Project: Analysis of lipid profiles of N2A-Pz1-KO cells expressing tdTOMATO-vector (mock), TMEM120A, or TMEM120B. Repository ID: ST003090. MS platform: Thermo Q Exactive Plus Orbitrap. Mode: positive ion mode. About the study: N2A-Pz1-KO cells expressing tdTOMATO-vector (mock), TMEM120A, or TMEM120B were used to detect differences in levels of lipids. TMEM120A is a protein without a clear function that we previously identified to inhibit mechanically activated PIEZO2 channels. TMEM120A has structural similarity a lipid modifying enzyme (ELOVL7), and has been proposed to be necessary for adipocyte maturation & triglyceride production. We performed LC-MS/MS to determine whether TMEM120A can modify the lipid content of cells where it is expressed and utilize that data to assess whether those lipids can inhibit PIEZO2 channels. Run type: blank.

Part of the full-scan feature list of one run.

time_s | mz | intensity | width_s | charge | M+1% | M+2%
622 | 469.291 | 1.4e4 | 9 | - | - | -
623 | 406.368 | 2.8e4 | 13 | - | - | -
623 | 327.229 | 1.5e4 | 13 | - | - | -
623 | 306.251 | 2.2e4 | 12 | - | - | -
624 | 301.321 | 1.9e4 | 13 | - | - | -
624 | 343.368 | 1.8e4 | 14 | - | - | -
624 | 494.173 | 2.9e4 | 10 | - | - | -
625 | 422.290 | 2.8e4 | 18 | - | - | -
625 | 409.363 | 1.7e4 | 13 | - | - | -
625 | 598.489 | 3.0e4 | 12 | 1 | 36 | -
626 | 747.534 | 1.5e4 | 10 | 2 | 79 | -
627 | 336.326 | 4.3e4 | 19 | 1 | 29 | -
627 | 369.297 | 1.8e4 | 16 | - | - | -
627 | 483.452 | 1.4e4 | 12 | - | - | -
628 | 434.420 | 3.7e4 | 17 | 1 | 31 | -
628 | 560.415 | 1.6e4 | 12 | - | - | -
628 | 832.635 | 1.4e4 | 7 | - | - | -
628 | 363.230 | 1.8e4 | 13 | - | - | -
629 | 395.347 | 1.4e4 | 10 | - | - | -
629 | 347.315 | 2.8e4 | 16 | - | - | -
629 | 448.436 | 1.5e4 | 19 | - | - | -
630 | 726.022 | 1.9e4 | 7 | - | - | -
630 | 320.258 | 4.1e4 | 17 | 1 | 28 | -
631 | 385.415 | 1.5e4 | 10 | - | - | -
631 | 554.463 | 3.5e4 | 13 | 1 | 38 | -
631 | 380.202 | 1.4e4 | 20 | - | - | -
632 | 722.431 | 1.9e4 | 12 | - | - | -
632 | 708.415 | 1.5e4 | 10 | - | - | -
632 | 484.417 | 2.0e4 | 11 | - | - | -
633 | 725.521 | 2.1e4 | 9 | - | - | -
633 | 325.213 | 2.4e4 | 16 | - | - | -
634 | 703.507 | 2.7e4 | 6 | 2 | 98 | -
634 | 371.101 | 2.0e4 | 13 | - | - | -
634 | 656.226 | 2.5e4 | 10 | - | - | -
635 | 681.494 | 3.5e4 | 10 | - | - | -
635 | 317.248 | 2.0e4 | 12 | - | - | -
635 | 369.384 | 1.8e4 | 19 | - | - | -
636 | 309.278 | 2.7e4 | 10 | - | - | -
636 | 633.150 | 1.5e4 | 9 | - | - | -
636 | 404.300 | 2.6e4 | 11 | - | - | -
